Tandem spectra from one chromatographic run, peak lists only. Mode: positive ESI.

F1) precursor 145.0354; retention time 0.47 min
78.997;69
97.008;152
99.003;64
100.112;167
104.008;43
122.019;999

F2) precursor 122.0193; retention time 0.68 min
60.987;43
78.997;104
80.993;48
97.008;270
99.003;132
104.009;44
122.019;999

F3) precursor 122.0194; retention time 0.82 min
60.987;42
78.997;92
80.993;42
97.008;242
99.003;127
104.009;46
122.019;999

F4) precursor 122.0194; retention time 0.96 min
60.987;47
78.997;94
80.993;38
97.008;233
99.003;125
104.009;54
122.019;999

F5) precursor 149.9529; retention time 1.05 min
78.997;50
80.993;62
97.008;126
99.003;477
104.009;67
105.963;634
122.019;999
126.998;53
132.004;178

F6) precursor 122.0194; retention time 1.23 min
60.987;40
78.997;101
80.993;36
97.008;262
99.003;119
104.009;42
122.020;999

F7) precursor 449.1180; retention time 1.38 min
98.976;631
116.986;260
143.002;46
149.012;74
158.997;41
239.044;41
267.039;392
403.113;999
449.120;99

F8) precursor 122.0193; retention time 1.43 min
60.987;78
62.983;8
78.997;120
79.018;9
80.993;53
97.008;176
99.003;94
104.009;45
120.025;9
122.019;999

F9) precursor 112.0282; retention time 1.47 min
56.965;539
66.005;101
70.942;58
75.010;605
81.010;51
84.015;999
93.021;388

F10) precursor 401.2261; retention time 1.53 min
109.059;64
134.113;61
158.972;64
166.084;294
171.063;387
258.131;999
401.227;483

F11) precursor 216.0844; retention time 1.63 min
59.008;48
92.906;58
120.119;51
157.026;946
216.083;999

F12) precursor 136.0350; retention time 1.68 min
78.997;62
80.993;61
97.008;156
99.003;228
104.008;76
111.023;53
113.019;390
122.019;999
136.035;260

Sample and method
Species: Camellia sinensis
MS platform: Thermo Q-Exactive Focus
Run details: material: dark tea leaves
Title: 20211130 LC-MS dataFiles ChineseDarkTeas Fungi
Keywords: Chinese dark teas, fungi
